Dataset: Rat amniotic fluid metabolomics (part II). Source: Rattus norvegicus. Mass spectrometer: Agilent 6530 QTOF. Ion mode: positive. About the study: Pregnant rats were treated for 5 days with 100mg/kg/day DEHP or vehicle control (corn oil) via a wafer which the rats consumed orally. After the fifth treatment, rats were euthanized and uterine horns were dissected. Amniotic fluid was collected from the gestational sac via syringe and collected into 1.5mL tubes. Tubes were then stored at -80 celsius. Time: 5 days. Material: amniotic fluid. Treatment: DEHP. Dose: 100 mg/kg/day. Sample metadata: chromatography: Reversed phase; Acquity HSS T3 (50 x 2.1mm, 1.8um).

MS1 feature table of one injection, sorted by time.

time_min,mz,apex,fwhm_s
6.29,142.022,2.3e3,5
6.31,203.139,2.9e3,4
6.32,160.133,4.4e3,5
6.36,385.126,3.6e3,6
6.39,171.099,3.6e3,7
6.41,143.997,3.5e3,7
6.45,233.093,3.3e3,6
6.50,185.128,3.0e3,4
6.51,151.037,2.3e3,27
6.54,127.986,2.5e3,32
6.54,85.043,2.3e3,29
6.58,517.765,2.8e3,5
6.58,184.998,2.3e3,19
6.58,517.515,1.9e3,5
6.61,369.133,4.5e3,7
6.61,182.565,2.8e3,8
6.61,184.994,2.3e3,4
6.61,329.138,3.1e3,7
6.62,127.558,4.3e3,5
6.62,118.553,3.1e3,4
6.62,155.038,3.0e3,5
6.63,139.112,9.0e3,4
6.63,259.086,5.3e3,4
6.63,59.050,2.7e3,4
6.63,371.242,2.2e3,4
6.68,263.125,2.4e3,4
6.73,183.062,2.9e3,3
6.73,285.072,2.8e3,4
6.73,263.092,2.4e3,5
6.74,85.043,2.1e3,4
6.75,158.005,5.0e3,200
6.76,136.044,1.9e3,8
6.78,184.998,2.4e3,6
6.79,143.998,4.0e3,89
6.79,123.004,2.0e3,45
6.80,196.095,3.2e3,6
6.81,184.996,2.6e3,23
6.83,127.985,2.2e3,16
6.88,255.127,6.0e3,5
6.91,170.989,2.3e3,62
6.93,151.036,2.0e3,5
6.94,207.100,2.7e3,5
6.96,151.037,2.2e3,10
6.97,215.129,2.4e3,4
7.03,260.187,4.4e3,5
7.04,349.184,7.3e3,5
7.07,297.138,3.4e3,5
7.08,299.155,3.6e3,6
7.08,123.526,2.1e3,7
7.08,115.959,2.0e3,184
7.13,127.986,2.3e3,19
7.16,196.095,8.4e3,6
7.16,174.112,5.4e3,6
7.16,127.043,2.9e3,6
7.23,263.126,3.3e3,4
7.28,215.126,5.0e3,5
7.32,184.995,2.6e3,9
7.32,242.175,2.1e3,5
7.33,565.522,1.9e3,19
7.37,565.774,2.6e3,21
7.37,219.098,2.1e3,5
7.38,219.101,2.2e3,6
7.39,459.130,2.6e3,5
7.39,149.003,2.1e3,112
7.41,283.134,1.1e4,6
7.41,329.140,8.8e3,5
7.41,182.566,8.3e3,6
7.42,203.078,4.5e3,6
7.42,426.123,4.0e3,6
7.42,311.130,3.9e3,6
7.43,116.070,2.5e3,192
7.43,215.126,2.3e3,7
7.45,151.037,2.0e3,20
7.47,175.036,1.9e3,8
7.55,184.996,2.9e3,22
7.62,377.146,4.6e3,4
7.64,181.086,3.5e3,5
7.65,147.058,5.4e3,6
7.67,211.144,8.3e3,5
7.68,362.243,4.8e3,8
7.70,230.080,5.9e3,5
7.70,208.098,5.8e3,5
7.71,230.078,5.3e3,5
7.71,166.086,2.6e3,11
7.72,136.041,2.2e3,43
7.72,147.063,2.0e3,5
7.73,168.042,7.4e3,5
7.73,184.996,2.7e3,22
7.74,146.061,1.1e4,5
7.74,129.982,4.5e3,123
7.75,151.036,2.4e3,17
7.76,227.091,2.0e3,3
7.79,85.043,2.5e3,15
7.87,263.089,2.3e3,3
7.89,211.143,3.2e3,5
7.90,239.091,5.0e3,5
7.90,923.013,2.3e3,83
7.91,128.107,2.4e3,7
7.94,194.118,4.7e3,175
7.95,393.211,7.2e3,4
8.01,186.112,2.1e3,4
8.02,143.996,3.3e3,3
8.04,85.043,2.5e3,17
8.04,143.033,2.1e3,83
8.09,184.993,2.8e3,14
8.10,136.041,2.0e3,8
8.11,211.144,5.8e3,5
8.14,282.012,2.9e3,7
8.17,275.081,3.4e3,4
8.17,209.126,1.9e3,4
8.21,167.106,2.7e3,6
8.22,225.111,7.0e3,5
8.22,204.124,3.9e3,7
8.22,142.052,3.8e3,6
8.23,226.107,5.0e3,5
8.27,151.037,2.2e3,43
8.27,142.048,2.9e3,4
8.27,202.017,1.9e3,6
8.28,197.077,2.8e3,5
8.29,197.116,3.5e3,5
8.29,127.985,2.6e3,67
8.29,186.994,2.1e3,24
8.30,219.099,9.7e3,5
8.31,144.986,2.0e3,16
8.32,136.042,1.9e3,12
8.35,352.168,2.1e3,5
8.36,746.385,2.3e3,4
8.36,383.187,2.1e3,3
8.36,143.035,1.9e3,4
8.41,176.071,2.5e3,6
8.42,143.107,2.2e3,6
8.43,184.995,2.6e3,18
8.44,136.041,2.1e3,7
8.47,412.210,7.7e3,8
8.47,466.218,6.3e3,5
8.49,467.152,3.7e3,8
8.49,162.053,3.2e3,8
8.50,731.238,7.4e3,7
8.50,169.575,5.0e3,8
8.50,434.191,4.4e3,6
8.50,211.098,2.5e3,5
8.50,417.116,2.0e3,6
8.51,427.090,1.1e4,7
8.51,271.079,9.3e3,5
8.51,773.231,5.5e3,7
8.51,304.122,5.3e3,6
8.51,432.105,5.2e3,9
8.51,191.570,5.1e3,9
8.51,473.114,4.6e3,8
8.51,483.121,3.0e3,7
8.51,593.141,2.0e3,5
8.51,675.275,2.0e3,4
8.52,885.334,9.4e3,4
8.52,737.254,6.9e3,6
8.52,297.149,5.8e3,5
8.52,347.149,4.8e3,5
8.52,904.305,4.6e3,4
8.52,335.123,4.2e3,6
8.52,747.209,4.0e3,5
8.52,221.132,3.5e3,5
8.52,732.237,3.4e3,7
8.52,385.105,3.2e3,5
8.52,368.121,2.5e3,6
8.52,160.570,2.4e3,8
8.52,746.202,2.2e3,6
8.52,361.165,2.1e3,6
8.52,723.251,2.0e3,5
8.52,184.562,2.0e3,8
8.52,299.164,9.6e3,6
8.52,741.243,6.8e3,5
8.52,301.144,5.8e3,5
8.52,237.126,3.3e3,5
8.52,409.126,2.7e3,7
8.52,447.076,2.4e3,8
8.52,478.089,2.1e3,7
8.52,933.287,2.0e3,6
8.53,190.089,6.3e3,9
8.53,204.561,4.4e3,8
8.53,777.241,4.1e3,6
8.53,775.229,2.8e3,6
8.54,429.090,4.2e3,7
8.55,234.580,9.9e3,8
8.55,211.095,5.3e3,5
8.56,219.101,2.5e3,6
8.56,558.166,2.4e3,8
8.56,213.106,2.3e3,4
8.57,181.084,2.8e3,10
8.60,148.076,2.0e3,6
8.62,143.107,2.5e3,6
8.66,184.995,3.1e3,23
8.66,85.043,2.7e3,9
8.67,123.004,2.5e3,115
8.67,211.098,2.5e3,4
8.68,170.989,1.9e3,17
8.72,138.532,3.0e3,5
8.72,238.108,6.5e3,5
8.72,260.089,4.1e3,5
8.72,123.006,1.9e3,3
8.75,437.236,5.8e3,4
8.79,85.043,2.7e3,5
